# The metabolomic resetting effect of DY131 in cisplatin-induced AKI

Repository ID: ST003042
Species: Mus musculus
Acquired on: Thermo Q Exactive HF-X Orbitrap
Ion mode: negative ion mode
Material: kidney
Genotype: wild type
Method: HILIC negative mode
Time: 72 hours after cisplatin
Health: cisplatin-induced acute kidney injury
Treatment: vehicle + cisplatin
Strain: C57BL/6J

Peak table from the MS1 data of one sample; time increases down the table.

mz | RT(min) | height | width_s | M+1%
146.965 | 5.15 | 1.8e5 | 17 | -
102.018 | 5.15 | 1.4e5 | 8 | -
259.012 | 5.15 | 3.2e4 | 6 | -
185.081 | 5.15 | 2.7e4 | 15 | -
269.212 | 5.15 | 2.1e4 | 21 | -
159.102 | 5.15 | 2.0e4 | 4 | -
244.066 | 5.17 | 7.9e4 | 5 | -
254.015 | 5.17 | 6.1e4 | 18 | -
109.051 | 5.17 | 4.8e4 | 6 | -
306.033 | 5.17 | 4.4e4 | 7 | -
88.003 | 5.18 | 1.7e5 | 18 | -
190.036 | 5.18 | 2.3e4 | 8 | -
147.065 | 5.20 | 6.0e4 | 5 | -
100.003 | 5.20 | 5.3e4 | 21 | -
369.121 | 5.20 | 5.1e4 | 4 | -
280.236 | 5.20 | 3.5e4 | 5 | -
302.072 | 5.22 | 5.4e4 | 5 | -
191.019 | 5.22 | 5.0e4 | 7 | -
225.087 | 5.22 | 4.4e4 | 4 | -
145.024 | 5.22 | 4.4e4 | 7 | -
230.102 | 5.22 | 4.2e4 | 4 | -
374.991 | 5.22 | 3.2e4 | 20 | -
82.953 | 5.22 | 2.9e4 | 18 | -
212.067 | 5.22 | 2.8e4 | 8 | -
311.169 | 5.22 | 2.4e4 | 10 | -
172.097 | 5.22 | 1.9e4 | 8 | -
276.018 | 5.22 | 1.9e4 | 7 | -
144.029 | 5.23 | 1.8e5 | 13 | -
263.077 | 5.23 | 9.7e4 | 3 | -
229.082 | 5.23 | 7.1e4 | 8 | -
152.995 | 5.23 | 7.1e4 | 13 | -
275.054 | 5.23 | 2.3e4 | 5 | -
219.977 | 5.23 | 2.2e4 | 7 | -
365.085 | 5.25 | 1.4e5 | 7 | -
169.061 | 5.25 | 1.1e5 | 8 | -
415.146 | 5.25 | 7.3e4 | 6 | -
749.079 | 5.29 | 2.3e5 | 4 | -
624.067 | 5.29 | 2.2e5 | 4 | -
281.996 | 5.29 | 1.9e5 | 6 | -
106.980 | 5.29 | 1.7e5 | 4 | -
